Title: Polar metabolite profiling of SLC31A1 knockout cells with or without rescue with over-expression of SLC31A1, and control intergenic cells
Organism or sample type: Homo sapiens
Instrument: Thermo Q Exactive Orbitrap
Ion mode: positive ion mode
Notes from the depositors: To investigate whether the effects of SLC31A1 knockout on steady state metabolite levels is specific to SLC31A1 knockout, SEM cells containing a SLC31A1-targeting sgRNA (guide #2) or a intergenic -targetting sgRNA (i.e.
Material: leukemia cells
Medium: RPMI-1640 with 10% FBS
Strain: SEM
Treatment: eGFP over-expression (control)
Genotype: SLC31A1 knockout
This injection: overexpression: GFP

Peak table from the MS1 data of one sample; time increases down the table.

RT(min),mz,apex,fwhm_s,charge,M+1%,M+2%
8.30,106.089,3.0e5,16,-,-,-
8.30,181.060,2.8e5,27,-,-,-
8.30,173.066,2.5e5,11,-,-,-
8.30,125.038,2.4e5,53,-,-,-
8.30,329.022,2.2e5,11,-,-,-
8.30,281.044,2.1e5,8,-,-,-
8.30,78.036,2.0e5,11,-,-,-
8.33,123.055,2.5e6,19,1,7,-
8.33,242.077,2.0e6,22,-,-,-
8.33,121.040,1.3e6,13,-,-,-
8.33,307.040,1.3e6,13,-,-,-
8.33,231.145,9.9e5,16,-,-,-
8.33,211.071,8.2e5,19,-,-,-
8.33,204.064,7.4e5,21,-,-,-
8.33,224.113,6.0e5,14,-,-,-
8.33,276.119,3.9e5,18,-,-,-
8.33,241.022,2.7e5,8,-,-,-
8.33,186.053,2.2e5,11,-,-,-
8.33,252.098,2.0e5,17,-,-,-
8.33,141.051,2.0e5,56,-,-,-
8.35,247.129,8.8e5,18,-,-,-
8.35,203.056,8.0e5,21,-,-,-
8.35,149.035,7.6e5,13,-,-,-
8.35,203.074,6.5e5,24,-,-,-
8.35,109.040,5.7e5,14,-,-,-
8.35,406.132,5.4e5,30,-,-,-
8.35,203.079,3.5e5,14,-,-,-
8.35,229.063,3.2e5,13,-,-,-
8.35,225.098,1.9e5,48,-,-,-
8.38,112.087,2.1e6,6,-,-,-
8.38,186.076,1.9e6,13,1,8,87
8.38,440.944,1.6e6,6,-,-,-
8.38,139.050,1.5e6,29,-,-,-
8.38,73.076,1.5e6,6,-,-,-
8.38,192.109,1.3e6,6,-,-,-
8.38,206.102,8.7e5,13,-,-,-
8.38,194.118,7.9e5,88,-,-,-
8.38,203.076,7.7e5,21,-,-,-
8.38,97.076,7.4e5,6,-,-,-
8.38,151.050,4.9e5,14,-,-,-
8.38,215.103,4.5e5,11,-,-,-
8.38,163.098,4.3e5,10,-,-,-
8.38,242.114,3.8e5,32,-,-,-
8.38,254.114,3.2e5,22,-,-,-
8.38,291.022,2.8e5,11,-,-,-
8.38,384.150,2.3e5,32,-,-,-
8.38,347.017,2.3e5,8,-,-,-
8.41,227.103,1.4e6,25,-,-,-
8.41,169.061,1.4e6,16,-,-,-
8.41,216.050,1.3e6,11,-,-,-
8.41,173.021,1.1e6,11,-,-,-
8.41,245.113,1.0e6,21,-,-,-
8.41,98.984,9.1e5,11,-,-,-
8.41,140.071,8.5e5,13,-,-,-
8.41,228.098,8.2e5,38,-,-,-
8.41,285.014,7.7e5,10,-,-,-
8.41,361.208,7.1e5,16,-,-,-
8.41,150.076,6.4e5,17,-,-,-
8.41,279.119,4.7e5,19,-,-,-
8.41,180.087,4.2e5,14,-,-,-
8.41,140.011,4.1e5,10,-,-,-
8.41,234.097,2.7e5,43,-,-,-
8.41,107.083,2.2e5,14,-,-,-
8.41,231.061,2.1e5,17,-,-,-
8.43,203.102,2.6e6,19,1,9,-
8.43,160.060,2.4e6,13,1,6,-
8.43,306.015,1.9e6,11,-,-,-
8.43,292.115,1.3e6,10,-,-,-
8.43,347.089,1.0e6,13,1,16,-
8.43,214.071,9.2e5,14,-,-,-
8.43,308.013,8.1e5,13,-,-,-
8.43,472.240,5.3e5,13,-,-,-
8.43,288.084,4.8e5,11,-,-,-
8.43,413.063,4.5e5,6,-,-,-
8.43,789.620,4.1e5,22,-,-,-
8.43,350.121,3.5e5,10,-,-,-
8.43,165.051,2.9e5,8,-,-,-
8.43,787.604,2.7e5,29,-,-,-
8.43,288.119,2.5e5,40,-,-,-
8.43,810.601,2.2e5,22,-,-,-
8.43,285.072,1.8e5,11,-,-,-
8.46,142.050,1.8e6,65,-,-,-
8.46,199.071,8.2e5,25,-,-,-
8.46,405.108,8.0e5,22,-,-,-
8.46,275.087,7.8e5,17,-,-,-
8.46,259.093,6.6e5,16,-,-,-
8.46,297.098,6.1e5,8,-,-,-
8.46,328.105,5.5e5,11,-,-,-
8.46,319.023,4.7e5,10,-,-,-
8.46,333.060,4.5e5,6,-,-,-
8.46,302.053,3.1e5,8,-,-,-
8.46,211.019,3.1e5,10,-,-,-
8.46,391.129,2.9e5,19,-,-,-
8.46,352.091,2.9e5,8,-,-,-
8.46,254.069,1.7e5,6,-,-,-
8.48,319.005,2.5e6,14,1,10,8
8.48,666.133,1.9e6,14,1,24,-
8.48,245.993,1.7e6,10,-,-,-
8.48,226.082,1.6e6,14,-,-,-
8.48,303.050,1.5e6,8,-,-,-
8.48,107.024,1.1e6,13,-,-,-
8.48,261.072,8.0e5,17,-,-,-
8.48,232.082,7.9e5,29,-,-,-
8.48,326.125,7.5e5,10,-,-,-
8.48,247.992,7.4e5,6,-,-,-
8.48,143.039,6.6e5,13,-,-,-
8.48,326.089,5.7e5,11,-,-,-
8.48,181.008,5.5e5,11,-,-,-
8.48,325.032,4.8e5,8,-,-,-
8.48,143.040,4.8e5,8,-,-,-
8.48,143.053,3.8e5,10,-,-,-
8.48,287.068,3.5e5,10,-,-,-
8.48,331.044,3.3e5,8,-,-,-
8.48,305.002,3.1e5,10,-,-,-
8.48,215.055,2.2e5,17,-,-,-
8.48,200.041,2.1e5,6,-,-,-
8.51,190.071,1.6e6,25,-,-,-
8.51,241.082,8.7e5,24,-,-,-
8.51,152.047,7.2e5,695,-,-,-
8.51,144.042,6.7e5,10,-,-,-
8.51,407.024,5.1e5,10,-,-,-
8.51,284.197,4.9e5,61,-,-,-
8.51,274.051,4.0e5,10,-,-,-
8.51,272.088,3.7e5,24,-,-,-
8.51,98.096,3.1e5,21,-,-,-
8.51,208.072,3.1e5,21,-,-,-
8.51,150.066,2.5e5,27,-,-,-
8.54,148.050,1.3e6,13,-,-,-
8.54,134.081,1.0e6,13,-,-,-
8.54,172.060,1.0e6,27,-,-,-
8.54,174.087,8.8e5,17,-,-,-
8.54,332.075,6.1e5,11,-,-,-
8.54,183.099,5.1e5,16,-,-,-
8.54,260.197,3.0e5,16,-,-,-
8.56,171.040,2.2e6,10,-,-,-
8.56,354.039,2.2e6,11,1,13,-
8.56,235.092,1.4e6,21,-,-,-
8.56,216.098,1.1e6,14,-,-,-
8.56,322.107,9.3e5,11,-,-,-
8.56,207.098,8.7e5,30,-,-,-
8.56,153.029,8.4e5,10,-,-,-
8.56,563.112,7.2e5,13,-,-,-
8.56,137.071,6.7e5,32,-,-,-
8.56,165.027,4.7e5,10,-,-,-
8.56,216.087,4.2e5,16,-,-,-
8.56,143.050,4.0e5,13,-,-,-
8.56,236.113,3.9e5,11,-,-,-
8.56,330.130,2.7e5,21,-,-,-
8.56,241.129,2.5e5,6,-,-,-
8.56,170.045,2.4e5,17,-,-,-
8.56,277.103,2.4e5,25,-,-,-
8.56,227.086,2.0e5,8,-,-,-
8.59,175.071,1.7e6,33,-,-,-
8.59,198.087,1.6e6,16,-,-,-
8.59,246.108,1.5e6,13,-,-,-
8.59,146.081,1.5e6,16,-,-,-
8.59,245.077,1.2e6,27,-,-,-
8.59,174.076,6.1e5,33,-,-,-
8.59,144.066,6.1e5,67,-,-,-
8.59,265.103,4.0e5,22,-,-,-
8.59,257.077,3.8e5,33,-,-,-
8.59,244.191,3.5e5,92,-,-,-
8.59,260.124,3.4e5,22,-,-,-
8.59,260.172,3.4e5,10,-,-,-
8.59,115.075,3.4e5,25,-,-,-
8.59,266.087,3.2e5,19,-,-,-
8.59,186.040,3.1e5,21,-,-,-
8.59,373.208,2.8e5,27,-,-,-
8.59,207.048,2.5e5,29,-,-,-
8.59,163.071,2.4e5,16,-,-,-
8.62,234.077,2.4e6,13,-,-,-
8.62,205.118,1.4e6,13,-,-,-
8.62,401.215,1.4e6,19,1,19,-
8.62,247.092,1.1e6,29,-,-,-
8.62,187.108,1.1e6,11,-,-,-
8.62,184.108,9.4e5,25,-,-,-
8.62,244.093,7.9e5,16,-,-,-
8.62,250.051,7.7e5,10,-,-,-
8.62,194.102,7.0e5,24,-,-,-
8.62,226.180,6.3e5,81,-,-,-
8.62,109.101,4.5e5,134,-,-,-
8.62,190.119,3.8e5,16,-,-,-
8.62,155.107,3.5e5,80,-,-,-
8.62,200.055,3.4e5,29,-,-,-
8.62,186.051,3.4e5,8,-,-,-
8.62,156.066,3.3e5,29,-,-,-
8.62,307.040,3.1e5,10,-,-,-
8.62,430.230,3.1e5,21,-,-,-
8.62,200.164,2.5e5,69,-,-,-
8.62,366.977,2.4e5,10,-,-,-
8.62,172.108,2.3e5,11,-,-,-
8.62,204.098,1.8e5,10,-,-,-
8.64,201.087,1.9e6,17,-,-,-
8.64,231.098,1.9e6,16,1,12,-
8.64,172.133,1.8e6,113,-,-,-
8.64,191.103,1.7e6,14,-,-,-
8.64,258.045,1.3e6,10,-,-,-
8.64,205.082,1.3e6,22,-,-,-
8.64,147.076,1.1e6,21,-,-,-
8.64,314.085,1.1e6,11,-,-,-
